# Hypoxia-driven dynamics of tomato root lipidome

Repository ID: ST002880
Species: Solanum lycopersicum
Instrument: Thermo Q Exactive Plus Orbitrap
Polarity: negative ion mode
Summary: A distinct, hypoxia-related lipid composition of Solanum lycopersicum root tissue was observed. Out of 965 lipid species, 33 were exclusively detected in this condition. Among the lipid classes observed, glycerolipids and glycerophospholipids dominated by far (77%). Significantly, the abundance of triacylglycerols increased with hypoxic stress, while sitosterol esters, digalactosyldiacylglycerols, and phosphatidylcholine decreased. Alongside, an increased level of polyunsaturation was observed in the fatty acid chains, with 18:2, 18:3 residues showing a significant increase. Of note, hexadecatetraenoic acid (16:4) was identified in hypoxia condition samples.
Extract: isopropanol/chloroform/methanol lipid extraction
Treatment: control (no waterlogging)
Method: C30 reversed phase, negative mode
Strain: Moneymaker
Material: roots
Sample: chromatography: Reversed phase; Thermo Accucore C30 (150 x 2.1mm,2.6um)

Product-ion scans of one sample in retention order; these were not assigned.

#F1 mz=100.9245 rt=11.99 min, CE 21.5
mz 100.9321 abund 100, mz 100.9246 abund 31, mz 99.9243 abund 29
mz 100.8986 abund 1

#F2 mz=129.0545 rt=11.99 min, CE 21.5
mz 85.0278 abund 100, mz 99.9243 abund 54, mz 101.0229 abund 38
mz 129.0544 abund 32, mz 59.9281 abund 19, mz 64.9896 abund 19

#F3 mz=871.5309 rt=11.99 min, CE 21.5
mz 158.9744 abund 100, mz 156.9800 abund 91, mz 113.9249 abund 41
mz 115.9195 abund 38, mz 871.5333 abund 29, mz 98.9375 abund 14
mz 71.0191 abund 12, mz 100.9321 abund 12, mz 157.9835 abund 9
mz 159.8930 abund 7

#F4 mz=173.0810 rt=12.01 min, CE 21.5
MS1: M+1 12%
mz 173.0810 abund 100, mz 111.0802 abund 56, mz 116.9271 abund 12
mz 99.9245 abund 9, mz 115.9195 abund 9, mz 100.9321 abund 6
mz 129.0905 abund 5, mz 59.0123 abund 4, mz 127.1116 abund 4
mz 112.0831 abund 3, mz 155.0714 abund 3, mz 129.0543 abund 2

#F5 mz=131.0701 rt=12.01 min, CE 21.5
mz 113.9248 abund 100, mz 87.0436 abund 55, mz 99.9242 abund 39
mz 131.0701 abund 30, mz 85.0643 abund 11, mz 69.0336 abund 6
mz 81.0616 abund 6

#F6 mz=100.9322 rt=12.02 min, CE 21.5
mz 100.9321 abund 100, mz 99.9243 abund 33, mz 100.9246 abund 29
mz 101.0228 abund 1

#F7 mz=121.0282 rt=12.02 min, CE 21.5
mz 121.0281 abund 100, mz 70.7837 abund 15, mz 94.0285 abund 9
mz 67.4965 abund 4, mz 114.4513 abund 3, mz 108.7936 abund 3
mz 88.7784 abund 3, mz 74.2140 abund 3

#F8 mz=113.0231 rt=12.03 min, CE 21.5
mz 68.9942 abund 100

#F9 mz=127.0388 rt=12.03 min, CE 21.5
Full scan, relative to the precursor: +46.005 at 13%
mz 127.0389 abund 100, mz 83.0486 abund 96, mz 72.9563 abund 51
mz 60.9448 abund 49

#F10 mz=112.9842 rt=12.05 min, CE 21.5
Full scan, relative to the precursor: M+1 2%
mz 68.9942 abund 100, mz 112.9842 abund 10

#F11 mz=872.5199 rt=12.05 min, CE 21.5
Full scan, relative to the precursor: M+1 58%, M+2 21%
mz 158.9744 abund 100, mz 115.9193 abund 42, mz 100.9321 abund 18

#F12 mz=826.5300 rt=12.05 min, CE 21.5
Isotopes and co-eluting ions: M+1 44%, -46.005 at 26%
mz 112.9842 abund 100, mz 68.9942 abund 12

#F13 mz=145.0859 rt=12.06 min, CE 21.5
mz 115.9194 abund 100, mz 100.9322 abund 49, mz 116.9195 abund 9
mz 101.9324 abund 6, mz 83.0487 abund 5, mz 101.0593 abund 5
mz 99.9242 abund 5, mz 145.0856 abund 5, mz 116.9274 abund 4

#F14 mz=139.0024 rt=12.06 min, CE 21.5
mz 111.0072 abund 100, mz 139.0032 abund 82, mz 60.9118 abund 30

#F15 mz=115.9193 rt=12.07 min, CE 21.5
mz 115.9194 abund 100, mz 99.9243 abund 10, mz 97.9296 abund 1

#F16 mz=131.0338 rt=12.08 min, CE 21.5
mz 113.9248 abund 100, mz 87.0438 abund 72, mz 69.9708 abund 50
mz 69.9751 abund 33, mz 99.9242 abund 26, mz 85.0643 abund 25
mz 131.0338 abund 22, mz 98.9373 abund 9, mz 88.0169 abund 8
mz 79.0956 abund 7

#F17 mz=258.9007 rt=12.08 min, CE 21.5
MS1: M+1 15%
mz 200.8583 abund 100, mz 99.9245 abund 6, mz 52.9086 abund 3

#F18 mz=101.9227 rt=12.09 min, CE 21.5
mz 99.9244 abund 100, mz 101.9229 abund 55

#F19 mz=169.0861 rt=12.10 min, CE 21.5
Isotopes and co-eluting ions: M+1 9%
mz 125.0959 abund 100, mz 169.0859 abund 50, mz 125.0594 abund 11
mz 97.0644 abund 8, mz 71.0485 abund 7, mz 126.0997 abund 6
mz 104.0306 abund 5, mz 68.0284 abund 5, mz 54.9882 abund 5
mz 79.0407 abund 4

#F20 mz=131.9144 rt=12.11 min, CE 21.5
mz 115.9194 abund 100, mz 99.9244 abund 7, mz 100.9322 abund 6

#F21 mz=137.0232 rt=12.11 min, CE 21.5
mz 137.0233 abund 100, mz 93.0332 abund 78, mz 64.0972 abund 16
mz 72.9128 abund 13

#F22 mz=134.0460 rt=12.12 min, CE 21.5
mz 116.9195 abund 100, mz 134.0461 abund 43, mz 117.9174 abund 20
mz 70.8946 abund 19, mz 70.8986 abund 9, mz 107.0346 abund 4
mz 68.8962 abund 4, mz 112.0195 abund 4, mz 76.0827 abund 4
mz 119.0211 abund 4

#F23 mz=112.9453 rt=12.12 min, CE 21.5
mz 68.9943 abund 100

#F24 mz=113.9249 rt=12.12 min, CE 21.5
mz 113.9249 abund 100, mz 68.9943 abund 35, mz 69.9976 abund 32
mz 97.9299 abund 11, mz 59.0487 abund 2

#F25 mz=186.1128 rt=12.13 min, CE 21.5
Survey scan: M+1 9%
mz 186.1127 abund 100, mz 125.0959 abund 62, mz 158.8918 abund 13
mz 142.8969 abund 3, mz 114.8525 abund 3, mz 108.0836 abund 3
mz 83.0751 abund 3, mz 132.9563 abund 2, mz 97.0643 abund 2
mz 63.0178 abund 2

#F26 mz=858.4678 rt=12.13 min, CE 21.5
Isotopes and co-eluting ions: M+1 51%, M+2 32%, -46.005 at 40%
mz 144.9223 abund 100, mz 115.9194 abund 69, mz 100.9321 abund 29
mz 144.9586 abund 14, mz 840.4135 abund 3

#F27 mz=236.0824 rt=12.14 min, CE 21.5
mz 178.0399 abund 100, mz 176.0244 abund 72, mz 236.0834 abund 33
mz 103.9187 abund 32, mz 91.9298 abund 23, mz 174.0095 abund 22
mz 204.9396 abund 17, mz 190.9282 abund 16, mz 107.9248 abund 14
mz 220.1711 abund 14, mz 142.1401 abund 12

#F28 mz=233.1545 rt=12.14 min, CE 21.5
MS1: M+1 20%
mz 233.1542 abund 100, mz 188.9419 abund 2, mz 159.0648 abund 2
mz 97.0643 abund 1

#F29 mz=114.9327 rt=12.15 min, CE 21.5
mz 114.9327 abund 100, mz 99.9243 abund 77, mz 68.9943 abund 18
mz 97.9297 abund 10

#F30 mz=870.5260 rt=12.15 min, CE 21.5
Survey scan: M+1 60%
mz 156.9800 abund 100, mz 113.9248 abund 40, mz 98.9377 abund 17
mz 71.0122 abund 4

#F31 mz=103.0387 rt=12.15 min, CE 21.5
mz 57.0331 abund 100, mz 103.0390 abund 51, mz 100.9242 abund 33
mz 99.9243 abund 16, mz 59.0486 abund 10

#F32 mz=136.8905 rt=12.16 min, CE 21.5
mz 136.8905 abund 100, mz 68.9590 abund 49, mz 68.9633 abund 41
mz 93.0332 abund 30

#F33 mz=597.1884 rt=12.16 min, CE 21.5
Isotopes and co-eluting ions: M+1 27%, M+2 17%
mz 158.9744 abund 100, mz 115.9194 abund 52, mz 100.9320 abund 19
mz 112.9843 abund 14, mz 551.4863 abund 6, mz 329.1001 abund 5
mz 532.4653 abund 4, mz 590.8942 abund 4, mz 416.1115 abund 4
mz 312.7711 abund 4, mz 234.9477 abund 4, mz 393.1145 abund 4
mz 151.8904 abund 3, mz 71.9458 abund 3

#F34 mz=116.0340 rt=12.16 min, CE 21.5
mz 99.9244 abund 100, mz 70.9487 abund 4, mz 70.9529 abund 4
mz 100.9242 abund 4

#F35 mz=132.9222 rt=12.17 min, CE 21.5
mz 115.9194 abund 100, mz 132.9222 abund 20, mz 100.9321 abund 9
mz 116.9195 abund 5

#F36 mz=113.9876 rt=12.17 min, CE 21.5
mz 68.9943 abund 100, mz 69.9976 abund 86, mz 97.9299 abund 28
mz 113.9877 abund 18, mz 59.0487 abund 3

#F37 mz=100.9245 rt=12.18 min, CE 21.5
mz 100.9321 abund 100, mz 99.9243 abund 34, mz 100.9246 abund 32
mz 100.9663 abund 1, mz 100.9016 abund 1

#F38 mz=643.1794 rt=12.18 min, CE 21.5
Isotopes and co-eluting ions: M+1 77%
mz 158.9745 abund 100, mz 115.9194 abund 56, mz 100.9320 abund 28
mz 363.1957 abund 18, mz 227.2019 abund 8, mz 391.2269 abund 6
mz 584.2466 abund 5, mz 449.1979 abund 5, mz 597.0302 abund 4
mz 117.0545 abund 4

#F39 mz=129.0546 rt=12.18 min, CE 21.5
mz 85.0278 abund 100, mz 70.9855 abund 78, mz 99.9242 abund 59
mz 70.9812 abund 38, mz 129.0543 abund 35, mz 101.0231 abund 28
mz 52.8969 abund 22

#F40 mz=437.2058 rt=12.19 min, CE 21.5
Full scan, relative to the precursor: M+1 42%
mz 112.9842 abund 100, mz 68.9944 abund 8, mz 276.9913 abund 3

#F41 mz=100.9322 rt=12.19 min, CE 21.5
mz 100.9322 abund 100, mz 83.9296 abund 1

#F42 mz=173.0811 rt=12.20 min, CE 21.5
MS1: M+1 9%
mz 173.0810 abund 100, mz 111.0802 abund 58, mz 116.9271 abund 21
mz 99.9244 abund 20, mz 115.9194 abund 18, mz 129.0549 abund 7
mz 129.8782 abund 5, mz 59.0123 abund 4, mz 100.9325 abund 4
mz 129.9351 abund 4, mz 127.1118 abund 4, mz 129.0910 abund 3
mz 139.8980 abund 3, mz 54.9588 abund 2, mz 145.0349 abund 2

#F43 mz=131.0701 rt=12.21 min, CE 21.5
mz 113.9249 abund 100, mz 87.0436 abund 54, mz 99.9243 abund 48
mz 131.0700 abund 29, mz 85.0644 abund 19, mz 113.0230 abund 13
mz 59.0122 abund 7, mz 107.8788 abund 6

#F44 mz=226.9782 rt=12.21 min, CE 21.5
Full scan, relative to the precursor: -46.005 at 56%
mz 112.9843 abund 100, mz 71.0013 abund 24, mz 158.9741 abund 8
mz 148.9094 abund 5, mz 75.9137 abund 5

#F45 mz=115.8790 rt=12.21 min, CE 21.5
mz 99.9243 abund 100, mz 69.0168 abund 49, mz 115.8778 abund 6

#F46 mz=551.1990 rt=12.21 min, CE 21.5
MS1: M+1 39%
mz 112.9843 abund 100, mz 68.9943 abund 12, mz 547.4373 abund 3

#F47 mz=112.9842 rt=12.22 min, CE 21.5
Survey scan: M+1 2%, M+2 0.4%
mz 68.9943 abund 100, mz 112.9842 abund 10

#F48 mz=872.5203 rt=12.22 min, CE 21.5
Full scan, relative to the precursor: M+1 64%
mz 158.9745 abund 100, mz 115.9194 abund 41, mz 100.9322 abund 15

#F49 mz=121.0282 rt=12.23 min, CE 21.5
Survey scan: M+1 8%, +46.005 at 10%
mz 121.0282 abund 100, mz 70.8941 abund 14, mz 94.0284 abund 7
mz 106.1241 abund 3, mz 59.9681 abund 2, mz 69.0953 abund 2

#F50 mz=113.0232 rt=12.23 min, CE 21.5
mz 68.9942 abund 100

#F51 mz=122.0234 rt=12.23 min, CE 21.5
mz 122.0234 abund 100, mz 94.0285 abund 32, mz 71.0498 abund 25

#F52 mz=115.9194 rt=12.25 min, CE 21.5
mz 115.9194 abund 100, mz 99.9244 abund 12, mz 70.3976 abund 1

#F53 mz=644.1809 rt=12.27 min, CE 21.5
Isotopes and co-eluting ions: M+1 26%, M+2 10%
mz 158.9745 abund 100, mz 115.9195 abund 54, mz 159.9749 abund 37
mz 363.1942 abund 23, mz 116.9191 abund 17, mz 227.2020 abund 17
mz 100.9320 abund 16, mz 381.2061 abund 14, mz 152.9942 abund 12
mz 391.2276 abund 11, mz 342.9334 abund 11, mz 506.9058 abund 10
mz 300.1331 abund 10, mz 359.0966 abund 10, mz 187.0956 abund 10
mz 78.9575 abund 9

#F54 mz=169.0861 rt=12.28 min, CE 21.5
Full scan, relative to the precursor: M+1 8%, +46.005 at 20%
mz 125.0958 abund 100, mz 169.0861 abund 47, mz 125.0602 abund 11
mz 71.0486 abund 7, mz 97.0646 abund 7, mz 50.0681 abund 4

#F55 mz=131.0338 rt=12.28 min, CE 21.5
mz 113.9249 abund 100, mz 87.0436 abund 42, mz 99.9243 abund 35
mz 131.0336 abund 24, mz 85.0643 abund 21, mz 69.0332 abund 6
mz 65.0825 abund 5

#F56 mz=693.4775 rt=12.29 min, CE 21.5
mz 415.2259 abund 100, mz 279.2330 abund 98, mz 277.2173 abund 91
mz 227.2014 abund 83, mz 413.2105 abund 76, mz 152.9947 abund 75
mz 255.2324 abund 37, mz 78.9575 abund 37, mz 433.2364 abund 37
mz 431.2201 abund 32, mz 391.2271 abund 11, mz 77.0545 abund 9
mz 465.2641 abund 6, mz 279.2651 abund 6, mz 185.0968 abund 5
mz 319.9693 abund 4, mz 267.9348 abund 4

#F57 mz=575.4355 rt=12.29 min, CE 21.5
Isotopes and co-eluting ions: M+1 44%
mz 575.4353 abund 100, mz 241.2172 abund 41, mz 333.2126 abund 9
mz 63.9385 abund 4, mz 461.2333 abund 4, mz 77.9559 abund 3
mz 190.1254 abund 3

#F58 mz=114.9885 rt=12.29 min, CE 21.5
mz 99.9243 abund 100, mz 68.9942 abund 25, mz 97.9299 abund 13

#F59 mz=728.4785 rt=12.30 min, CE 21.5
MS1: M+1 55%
mz 158.9744 abund 100, mz 115.9194 abund 38, mz 682.5259 abund 21
mz 100.9323 abund 15, mz 279.2328 abund 7, mz 89.0228 abund 5
mz 532.4738 abund 4, mz 550.4854 abund 4, mz 269.2488 abund 3

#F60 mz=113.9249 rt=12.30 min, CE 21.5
mz 113.9249 abund 100, mz 68.9943 abund 57, mz 69.9976 abund 47
mz 97.9298 abund 11
